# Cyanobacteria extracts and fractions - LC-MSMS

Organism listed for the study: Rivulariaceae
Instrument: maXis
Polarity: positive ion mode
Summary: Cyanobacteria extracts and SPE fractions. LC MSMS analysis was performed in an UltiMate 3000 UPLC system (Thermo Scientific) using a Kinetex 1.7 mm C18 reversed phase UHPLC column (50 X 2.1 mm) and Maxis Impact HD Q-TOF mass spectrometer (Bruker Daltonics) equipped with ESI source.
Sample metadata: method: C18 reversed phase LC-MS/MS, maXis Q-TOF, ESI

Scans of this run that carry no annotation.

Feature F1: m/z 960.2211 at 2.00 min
799.5862 ... 37 / 673.9885 ... 40 / 645.0170 ... 231 / 644.0115 ... 1000 / 622.0242 ... 68 / 581.3525 ... 37 / 420.1924 ... 39 / 358.2029 ... 51 / 357.1963 ... 90 / 343.2059 ... 40 / 342.2017 ... 50 / 341.1982 ... 337 / 340.1827 ... 154 / 339.1844 ... 757.

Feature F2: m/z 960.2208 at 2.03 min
645.0158 ... 97 / 644.0112 ... 1000 / 622.0294 ... 68 / 358.1945 ... 42 / 357.1973 ... 146 / 343.2057 ... 55 / 341.1982 ... 222 / 340.1852 ... 143 / 339.1805 ... 479 / 288.9059 ... 33 / 226.9394 ... 35.

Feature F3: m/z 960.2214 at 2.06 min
645.0095 ... 108 / 644.0110 ... 1000 / 622.0348 ... 50 / 357.1948 ... 104 / 342.2067 ... 62 / 341.1998 ... 322 / 340.1864 ... 185 / 339.1827 ... 726 / 337.1656 ... 40.

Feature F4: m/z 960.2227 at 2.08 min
645.0070 ... 164 / 644.0152 ... 1000 / 586.9190 ... 40 / 415.6904 ... 35 / 358.1963 ... 54 / 357.1912 ... 128 / 341.1991 ... 296 / 340.1875 ... 171 / 339.1821 ... 712 / 90.9486 ... 49.

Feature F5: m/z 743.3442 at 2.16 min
743.3443 ... 1000 / 644.0034 ... 17 / 622.0307 ... 25 / 578.2590 ... 40 / 501.2166 ... 51 / 500.2122 ... 92 / 429.1795 ... 22 / 427.2040 ... 28 / 414.1824 ... 55 / 413.1767 ... 137 / 337.1382 ... 20 / 336.1240 ... 19 / 335.1291 ... 84 / 248.0921 ... 15.

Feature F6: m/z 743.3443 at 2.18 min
743.3469 ... 1000 / 622.0325 ... 18 / 602.0379 ... 16 / 579.2634 ... 40 / 578.2563 ... 68 / 501.2117 ... 42 / 500.2133 ... 110 / 414.1785 ... 49 / 413.1777 ... 134 / 335.1277 ... 100 / 248.0882 ... 29 / 193.0569 ... 15 / 158.9443 ... 20.

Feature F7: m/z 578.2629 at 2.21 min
578.2613 ... 1000 / 415.1890 ... 11 / 414.1818 ... 61 / 413.1781 ... 217 / 337.1329 ... 12 / 336.1303 ... 42 / 335.1281 ... 227 / 319.1343 ... 6 / 292.1189 ... 7 / 266.1003 ... 6 / 249.0943 ... 19 / 248.0911 ... 98 / 202.0657 ... 5 / 188.0502 ... 12.

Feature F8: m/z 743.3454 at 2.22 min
743.3438 ... 1000 / 622.0279 ... 30 / 579.2813 ... 37 / 578.2581 ... 65 / 500.2104 ... 103 / 431.1903 ... 32 / 427.2068 ... 114 / 413.1786 ... 122 / 335.1258 ... 110 / 248.0892 ... 47 / 90.9491 ... 41.

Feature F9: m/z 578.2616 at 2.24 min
578.2610 ... 1000 / 415.1820 ... 8 / 414.1801 ... 66 / 413.1783 ... 255 / 337.1354 ... 7 / 336.1307 ... 52 / 335.1273 ... 238 / 319.1299 ... 11 / 292.1223 ... 8 / 292.0811 ... 7 / 249.0932 ... 17 / 248.0897 ... 99 / 202.0653 ... 11 / 170.0368 ... 6.

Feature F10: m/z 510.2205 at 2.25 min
510.2193 ... 467 / 502.2172 ... 114 / 501.7157 ... 363 / 501.2124 ... 337 / 489.1731 ... 355 / 461.1844 ... 92 / 460.6817 ... 111 / 452.1821 ... 133 / 442.6745 ... 120 / 377.1074 ... 90 / 363.1306 ... 144 / 309.1180 ... 113 / 308.1145 ... 589 / 150.0691 ... 1000.

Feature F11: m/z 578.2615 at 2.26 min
578.2614 ... 1000 / 415.1862 ... 5 / 414.1813 ... 75 / 413.1775 ... 262 / 337.1341 ... 9 / 336.1283 ... 37 / 335.1275 ... 229 / 319.1334 ... 11 / 292.1189 ... 6 / 292.0804 ... 6 / 249.0944 ... 24 / 248.0894 ... 85 / 202.0667 ... 7.

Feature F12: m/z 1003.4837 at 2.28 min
1003.4807 ... 1000 / 988.4966 ... 21 / 987.4660 ... 49 / 986.4734 ... 138 / 985.4697 ... 145 / 959.4546 ... 16 / 905.3976 ... 14 / 887.4080 ... 21 / 886.4005 ... 62 / 727.3269 ... 21 / 644.0078 ... 29 / 622.0336 ... 26 / 578.2661 ... 19.

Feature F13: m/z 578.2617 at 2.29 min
578.2613 ... 1000 / 414.1821 ... 68 / 413.1775 ... 251 / 395.1715 ... 7 / 337.1375 ... 10 / 336.1325 ... 42 / 335.1268 ... 240 / 319.1314 ... 10 / 309.1453 ... 6 / 292.1158 ... 12 / 249.0917 ... 18 / 248.0909 ... 94 / 202.0664 ... 10 / 170.0378 ... 5.

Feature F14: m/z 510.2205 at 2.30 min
510.2199 ... 410 / 501.7189 ... 362 / 501.2142 ... 606 / 489.1720 ... 414 / 479.2036 ... 121 / 452.1798 ... 152 / 451.6753 ... 295 / 395.1241 ... 108 / 372.1441 ... 105 / 349.1403 ... 125 / 309.1219 ... 117 / 308.1159 ... 662 / 289.1087 ... 134 / 150.0690 ... 1000.

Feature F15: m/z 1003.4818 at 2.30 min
1003.4783 ... 1000 / 987.4957 ... 38 / 986.4687 ... 98 / 985.4752 ... 193 / 904.4077 ... 14 / 887.4001 ... 31 / 886.4018 ... 32 / 847.4157 ... 16 / 727.3328 ... 25 / 709.3147 ... 15 / 644.0064 ... 21 / 559.2545 ... 20 / 543.4520 ... 14 / 268.1217 ... 15.

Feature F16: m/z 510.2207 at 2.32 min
510.2200 ... 552 / 501.7141 ... 389 / 501.2140 ... 548 / 489.1726 ... 234 / 488.7084 ... 93 / 461.1905 ... 99 / 452.1829 ... 144 / 451.6803 ... 198 / 451.1610 ... 126 / 394.1357 ... 105 / 363.1331 ... 110 / 308.1175 ... 617 / 289.1072 ... 116 / 150.0690 ... 1000.

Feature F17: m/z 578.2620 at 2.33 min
578.2623 ... 1000 / 415.1848 ... 18 / 414.1783 ... 87 / 413.1775 ... 239 / 337.1381 ... 24 / 336.1324 ... 73 / 335.1276 ... 227 / 330.9640 ... 17 / 248.0903 ... 106.

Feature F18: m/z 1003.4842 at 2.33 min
1003.4820 ... 1000 / 1001.4680 ... 28 / 987.4848 ... 37 / 986.4905 ... 97 / 985.4667 ... 156 / 959.4619 ... 30 / 887.4131 ... 19 / 886.4029 ... 36 / 644.0117 ... 33 / 622.0217 ... 16 / 559.2508 ... 23 / 449.1969 ... 23 / 385.2411 ... 16 / 339.1855 ... 23.

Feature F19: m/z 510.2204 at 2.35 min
510.2204 ... 672 / 502.2156 ... 129 / 501.7184 ... 316 / 501.2164 ... 706 / 489.1733 ... 193 / 461.1877 ... 112 / 460.6928 ... 149 / 452.1791 ... 230 / 451.6809 ... 212 / 309.1198 ... 173 / 308.1164 ... 598 / 289.1068 ... 192 / 151.0722 ... 127 / 150.0687 ... 1000.

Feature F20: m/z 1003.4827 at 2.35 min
1003.4814 ... 1000 / 1001.4624 ... 78 / 987.4720 ... 54 / 986.4687 ... 108 / 985.4710 ... 207 / 886.4044 ... 32 / 868.3965 ... 20 / 453.2264 ... 25 / 420.1872 ... 32.

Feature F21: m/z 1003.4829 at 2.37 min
1003.4807 ... 1000 / 1001.4603 ... 78 / 987.4757 ... 28 / 986.4756 ... 87 / 985.4639 ... 122 / 959.4538 ... 35 / 887.4050 ... 42 / 886.4180 ... 40 / 806.6259 ... 26 / 599.7690 ... 24 / 579.2775 ... 25 / 453.2352 ... 35 / 405.1573 ... 25 / 185.0813 ... 24.

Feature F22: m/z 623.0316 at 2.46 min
623.0319 ... 1000 / 558.0151 ... 262 / 541.0068 ... 83 / 540.0039 ... 764 / 477.9854 ... 290 / 475.9898 ... 158 / 457.9792 ... 47 / 455.9840 ... 139 / 415.9650 ... 92 / 413.9710 ... 107 / 393.9629 ... 165 / 351.9518 ... 54 / 331.9442 ... 87 / 289.9306 ... 46.

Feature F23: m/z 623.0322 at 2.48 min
623.0322 ... 1000 / 558.0165 ... 256 / 541.0069 ... 96 / 540.0033 ... 899 / 477.9848 ... 340 / 475.9894 ... 196 / 457.9785 ... 57 / 455.9833 ... 155 / 415.9658 ... 115 / 413.9711 ... 130 / 393.9637 ... 176 / 351.9507 ... 73 / 331.9446 ... 115 / 289.9310 ... 53.

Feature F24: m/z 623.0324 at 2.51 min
623.0317 ... 1000 / 558.0157 ... 281 / 541.0065 ... 107 / 540.0038 ... 829 / 477.9862 ... 314 / 475.9907 ... 196 / 457.9795 ... 53 / 455.9823 ... 163 / 415.9669 ... 111 / 413.9705 ... 123 / 393.9653 ... 161 / 351.9502 ... 71 / 331.9458 ... 94 / 289.9309 ... 64.

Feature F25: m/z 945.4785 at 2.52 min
829.4030 ... 153 / 828.4025 ... 237 / 651.3159 ... 159 / 503.2275 ... 268 / 420.1854 ... 589 / 410.2018 ... 231 / 409.2032 ... 1000 / 391.1894 ... 182 / 326.1418 ... 214 / 308.1492 ... 293 / 308.1166 ... 177 / 268.1164 ... 611 / 243.1178 ... 386 / 142.0634 ... 199.

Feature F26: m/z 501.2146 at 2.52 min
501.2142 ... 468 / 493.2130 ... 149 / 492.7102 ... 446 / 492.2082 ... 559 / 477.1789 ... 117 / 443.1735 ... 140 / 442.6737 ... 173 / 356.1050 ... 112 / 354.1287 ... 191 / 309.1224 ... 186 / 308.1173 ... 877 / 280.0997 ... 187 / 151.0730 ... 142 / 150.0691 ... 1000.

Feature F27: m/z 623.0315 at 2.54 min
623.0317 ... 1000 / 558.0151 ... 272 / 541.0066 ... 90 / 540.0041 ... 911 / 477.9850 ... 325 / 475.9895 ... 218 / 457.9791 ... 46 / 455.9829 ... 159 / 415.9657 ... 130 / 413.9713 ... 127 / 393.9632 ... 246 / 351.9527 ... 79 / 331.9431 ... 114 / 289.9310 ... 70.

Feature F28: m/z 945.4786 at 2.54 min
828.3975 ... 218 / 503.2289 ... 305 / 421.1909 ... 159 / 420.1855 ... 539 / 410.2036 ... 277 / 409.2024 ... 1000 / 391.1911 ... 190 / 326.1430 ... 227 / 308.1496 ... 292 / 308.1188 ... 167 / 298.1435 ... 183 / 268.1157 ... 641 / 243.1168 ... 347 / 243.1000 ... 300.

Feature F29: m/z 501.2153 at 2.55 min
501.2175 ... 287 / 493.2114 ... 89 / 492.7127 ... 234 / 492.2088 ... 361 / 451.6804 ... 77 / 443.1754 ... 100 / 442.6736 ... 116 / 363.1405 ... 86 / 354.1270 ... 139 / 340.1333 ... 74 / 309.1176 ... 118 / 308.1162 ... 599 / 280.0980 ... 74 / 150.0692 ... 1000.

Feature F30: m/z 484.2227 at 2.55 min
484.2235 ... 1000 / 477.1725 ... 196 / 475.7181 ... 158 / 475.2179 ... 192 / 403.1247 ... 72 / 346.1446 ... 94 / 323.1432 ... 78 / 292.1157 ... 70 / 289.1078 ... 93 / 275.1320 ... 97 / 274.1299 ... 553 / 151.0726 ... 76 / 150.0697 ... 841 / 142.0616 ... 77.

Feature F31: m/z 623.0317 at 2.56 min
623.0314 ... 1000 / 558.0157 ... 276 / 541.0058 ... 114 / 540.0033 ... 873 / 477.9852 ... 330 / 475.9891 ... 174 / 457.9781 ... 45 / 455.9832 ... 154 / 415.9658 ... 117 / 413.9695 ... 111 / 393.9633 ... 182 / 351.9510 ... 57 / 331.9429 ... 113 / 289.9314 ... 49.

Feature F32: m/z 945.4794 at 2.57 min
828.3986 ... 233 / 651.3140 ... 146 / 503.2243 ... 201 / 420.1859 ... 646 / 410.2060 ... 159 / 409.2021 ... 1000 / 391.1892 ... 213 / 326.1408 ... 203 / 308.1499 ... 269 / 308.1165 ... 224 / 298.1437 ... 200 / 268.1163 ... 558 / 243.1191 ... 412 / 142.0636 ... 206.

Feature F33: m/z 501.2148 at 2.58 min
501.2137 ... 355 / 493.2103 ... 106 / 492.7112 ... 267 / 492.2106 ... 371 / 443.1716 ... 81 / 442.6740 ... 189 / 354.1302 ... 117 / 340.1332 ... 136 / 309.1156 ... 141 / 308.1178 ... 551 / 280.1033 ... 219 / 258.0865 ... 94 / 151.0706 ... 101 / 150.0685 ... 1000.

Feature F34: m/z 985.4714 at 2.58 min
985.4703 ... 1000 / 981.4813 ... 13 / 969.4724 ... 23 / 968.4644 ... 95 / 967.4568 ... 175 / 941.4465 ... 19 / 886.4081 ... 13 / 868.3885 ... 53 / 660.2878 ... 11 / 644.0167 ... 20 / 420.1864 ... 15 / 361.2256 ... 11 / 325.2149 ... 11 / 243.0954 ... 11.

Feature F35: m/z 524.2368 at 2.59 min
524.2355 ... 1000 / 517.2090 ... 128 / 515.2278 ... 99 / 502.7277 ... 87 / 502.2243 ... 149 / 493.2193 ... 88 / 479.1898 ... 99 / 465.6965 ... 79 / 443.6831 ... 69 / 386.1600 ... 66 / 341.1412 ... 77 / 308.1180 ... 274 / 151.0740 ... 78 / 150.0692 ... 501.

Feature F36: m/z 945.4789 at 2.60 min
828.3948 ... 229 / 503.2251 ... 289 / 421.1861 ... 227 / 420.1845 ... 864 / 409.2022 ... 1000 / 391.1888 ... 297 / 326.1398 ... 307 / 308.1495 ... 225 / 308.1180 ... 245 / 268.1156 ... 697 / 243.1185 ... 532 / 215.0994 ... 235 / 150.0700 ... 332 / 142.0636 ... 263.

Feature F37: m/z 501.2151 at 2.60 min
501.2192 ... 222 / 492.7047 ... 218 / 492.2076 ... 459 / 442.6738 ... 195 / 354.1300 ... 133 / 340.1344 ... 94 / 309.1176 ... 141 / 308.1180 ... 639 / 280.0989 ... 107 / 170.0761 ... 91 / 158.0614 ... 162 / 151.0713 ... 132 / 150.0689 ... 1000 / 130.0618 ... 127.

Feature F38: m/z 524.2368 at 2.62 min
524.2351 ... 1000 / 518.2088 ... 108 / 517.2033 ... 155 / 515.7308 ... 104 / 514.7231 ... 105 / 502.7223 ... 145 / 502.2203 ... 184 / 487.1528 ... 134 / 465.1908 ... 123 / 443.6841 ... 128 / 309.1203 ... 210 / 308.1171 ... 803 / 302.1159 ... 118 / 150.0694 ... 995.

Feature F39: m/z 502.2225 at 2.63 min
502.2219 ... 497 / 493.2137 ... 139 / 492.7088 ... 124 / 492.2092 ... 226 / 479.1994 ... 145 / 477.1720 ... 89 / 442.6709 ... 133 / 340.1318 ... 133 / 309.1175 ... 81 / 308.1172 ... 403 / 280.1014 ... 86 / 170.0745 ... 82 / 151.0729 ... 96 / 150.0691 ... 1000.

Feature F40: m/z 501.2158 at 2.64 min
501.2145 ... 1000 / 492.7111 ... 95 / 492.2097 ... 177 / 479.7039 ... 81 / 479.2009 ... 104 / 477.1722 ... 100 / 443.1751 ... 72 / 442.6742 ... 129 / 420.6609 ... 69 / 340.1324 ... 118 / 309.1206 ... 122 / 308.1173 ... 455 / 151.0727 ... 96 / 150.0691 ... 909.

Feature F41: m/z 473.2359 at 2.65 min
409.2009 ... 144 / 391.1900 ... 156 / 370.6948 ... 134 / 298.1440 ... 144 / 295.1537 ... 206 / 268.1160 ... 478 / 243.0997 ... 145 / 224.0865 ... 137 / 215.1011 ... 214 / 170.0762 ... 670 / 167.0608 ... 148 / 150.0692 ... 1000 / 142.0631 ... 338 / 114.0655 ... 208.

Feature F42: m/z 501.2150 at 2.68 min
501.2148 ... 1000 / 492.7102 ... 114 / 492.2096 ... 182 / 479.7035 ... 67 / 479.2018 ... 112 / 477.1742 ... 90 / 443.1756 ... 80 / 442.6742 ... 140 / 363.1351 ... 65 / 340.1331 ... 115 / 309.1189 ... 135 / 308.1173 ... 442 / 151.0724 ... 87 / 150.0692 ... 804.

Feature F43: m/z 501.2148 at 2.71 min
501.2149 ... 1000 / 492.7104 ... 135 / 492.2082 ... 168 / 479.2019 ... 101 / 477.1723 ... 107 / 443.1755 ... 83 / 442.6741 ... 146 / 363.1363 ... 90 / 340.1321 ... 134 / 318.1178 ... 76 / 309.1183 ... 143 / 308.1169 ... 492 / 151.0728 ... 100 / 150.0691 ... 890.

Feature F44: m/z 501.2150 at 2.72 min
501.2141 ... 1000 / 492.7117 ... 117 / 492.2094 ... 199 / 479.1996 ... 86 / 477.1727 ... 77 / 442.6744 ... 154 / 421.1378 ... 82 / 354.1319 ... 99 / 340.1307 ... 130 / 318.1183 ... 77 / 309.1190 ... 125 / 308.1173 ... 470 / 151.0721 ... 99 / 150.0692 ... 806.

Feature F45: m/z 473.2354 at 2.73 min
391.1914 ... 141 / 370.6949 ... 108 / 295.1539 ... 178 / 268.1154 ... 405 / 243.0977 ... 150 / 224.0871 ... 119 / 215.1015 ... 183 / 187.1041 ... 112 / 170.0759 ... 627 / 167.0602 ... 139 / 151.0720 ... 122 / 150.0695 ... 1000 / 142.0628 ... 333 / 114.0654 ... 163.

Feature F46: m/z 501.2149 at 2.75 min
501.2148 ... 883 / 492.7116 ... 99 / 492.2084 ... 166 / 479.2005 ... 120 / 477.1720 ... 80 / 443.1746 ... 107 / 442.6726 ... 96 / 354.1310 ... 87 / 340.1330 ... 115 / 318.1201 ... 79 / 309.1175 ... 118 / 308.1161 ... 489 / 280.0998 ... 80 / 150.0693 ... 1000.

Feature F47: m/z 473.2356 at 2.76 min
409.2028 ... 133 / 391.1883 ... 167 / 370.6956 ... 133 / 298.1438 ... 148 / 295.1522 ... 145 / 268.1162 ... 426 / 243.1047 ... 140 / 215.1009 ... 228 / 170.0761 ... 772 / 167.0612 ... 198 / 151.0724 ... 137 / 150.0691 ... 1000 / 142.0634 ... 233 / 114.0654 ... 227.

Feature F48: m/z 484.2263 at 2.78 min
409.2040 ... 292 / 391.1902 ... 158 / 370.6916 ... 141 / 298.1418 ... 119 / 295.1537 ... 167 / 268.1141 ... 430 / 243.1144 ... 188 / 224.0870 ... 178 / 215.1009 ... 219 / 170.0750 ... 554 / 167.0609 ... 231 / 150.0692 ... 1000 / 142.0625 ... 482 / 114.0664 ... 207.

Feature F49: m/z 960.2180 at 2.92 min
945.4823 ... 150 / 645.0095 ... 243 / 644.0118 ... 993 / 421.1881 ... 99 / 420.1864 ... 1000 / 357.1982 ... 178 / 341.2008 ... 362 / 340.1866 ... 89 / 339.1826 ... 358 / 295.1537 ... 116 / 244.1042 ... 102 / 243.0988 ... 299 / 215.0994 ... 190 / 150.0687 ... 286.

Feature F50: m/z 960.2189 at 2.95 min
945.4777 ... 79 / 703.3625 ... 74 / 645.0115 ... 238 / 644.0092 ... 1000 / 622.0289 ... 78 / 421.1888 ... 89 / 420.1844 ... 521 / 409.2053 ... 88 / 341.1991 ... 441 / 340.1888 ... 300 / 339.1824 ... 528 / 243.1001 ... 255 / 215.0982 ... 130 / 150.0713 ... 220.

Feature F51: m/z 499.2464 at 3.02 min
499.2458 ... 1000 / 490.7449 ... 71 / 490.2391 ... 112 / 481.2355 ... 62 / 477.7280 ... 83 / 477.2357 ... 124 / 418.6910 ... 125 / 361.1689 ... 63 / 338.1662 ... 88 / 316.1462 ... 74 / 275.1335 ... 73 / 274.1304 ... 341 / 151.0706 ... 77 / 150.0693 ... 559.

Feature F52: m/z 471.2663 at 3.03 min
439.2492 ... 129 / 434.2669 ... 178 / 368.7230 ... 156 / 359.7193 ... 213 / 354.7250 ... 172 / 326.1606 ... 171 / 308.1492 ... 418 / 298.1652 ... 161 / 254.1390 ... 149 / 181.1139 ... 242 / 150.0694 ... 1000 / 142.0636 ... 413 / 136.0889 ... 477 / 114.0651 ... 224.

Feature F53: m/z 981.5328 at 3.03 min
981.5347 ... 1000 / 964.5169 ... 7 / 963.5219 ... 19 / 938.5139 ... 20 / 937.4982 ... 27 / 820.4127 ... 9 / 644.0138 ... 13 / 500.7463 ... 5 / 499.7670 ... 8 / 357.1945 ... 10.

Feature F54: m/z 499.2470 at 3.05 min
499.2453 ... 1000 / 490.7417 ... 108 / 490.2425 ... 158 / 477.7316 ... 108 / 477.2275 ... 108 / 468.2257 ... 182 / 440.7011 ... 80 / 418.6936 ... 196 / 338.6646 ... 100 / 338.1656 ... 132 / 336.6655 ... 121 / 275.1351 ... 108 / 274.1302 ... 550 / 150.0690 ... 680.

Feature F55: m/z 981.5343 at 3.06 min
981.5333 ... 1000 / 937.5139 ... 54 / 865.4734 ... 29 / 644.0208 ... 31 / 361.2211 ... 33 / 361.1946 ... 33 / 359.2093 ... 53 / 357.1905 ... 116 / 90.9488 ... 32.

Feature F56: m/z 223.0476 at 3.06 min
214.9682 ... 90 / 210.9900 ... 113 / 209.9949 ... 141 / 208.9946 ... 1000 / 208.0157 ... 108 / 207.0156 ... 694 / 194.9728 ... 141 / 192.9792 ... 69 / 190.9818 ... 667 / 176.9654 ... 80 / 152.8694 ... 73 / 148.9928 ... 78 / 118.9708 ... 64.

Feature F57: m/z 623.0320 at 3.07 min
623.0314 ... 1000 / 558.0146 ... 274 / 541.0061 ... 80 / 540.0040 ... 779 / 477.9851 ... 301 / 475.9894 ... 170 / 457.9790 ... 46 / 455.9826 ... 168 / 415.9667 ... 101 / 413.9709 ... 111 / 393.9645 ... 164 / 351.9509 ... 79 / 331.9420 ... 82 / 289.9313 ... 52.

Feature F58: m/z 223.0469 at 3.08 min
209.9994 ... 157 / 208.9930 ... 1000 / 207.0155 ... 874 / 190.9829 ... 938 / 176.9581 ... 225 / 158.9520 ... 157 / 101.9203 ... 166 / 84.9299 ... 263 / 73.0171 ... 168.

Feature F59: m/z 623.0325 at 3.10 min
623.0313 ... 1000 / 558.0163 ... 282 / 541.0085 ... 101 / 540.0038 ... 860 / 477.9858 ... 347 / 475.9903 ... 162 / 457.9811 ... 66 / 455.9835 ... 160 / 415.9654 ... 121 / 413.9702 ... 126 / 393.9634 ... 187 / 351.9513 ... 74 / 331.9443 ... 105 / 289.9320 ... 51.

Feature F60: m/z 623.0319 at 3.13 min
623.0317 ... 1000 / 558.0149 ... 309 / 541.0068 ... 108 / 540.0039 ... 888 / 477.9857 ... 291 / 475.9893 ... 157 / 457.9780 ... 57 / 455.9832 ... 170 / 415.9669 ... 125 / 413.9694 ... 115 / 393.9641 ... 184 / 351.9515 ... 65 / 331.9447 ... 94 / 289.9319 ... 52.
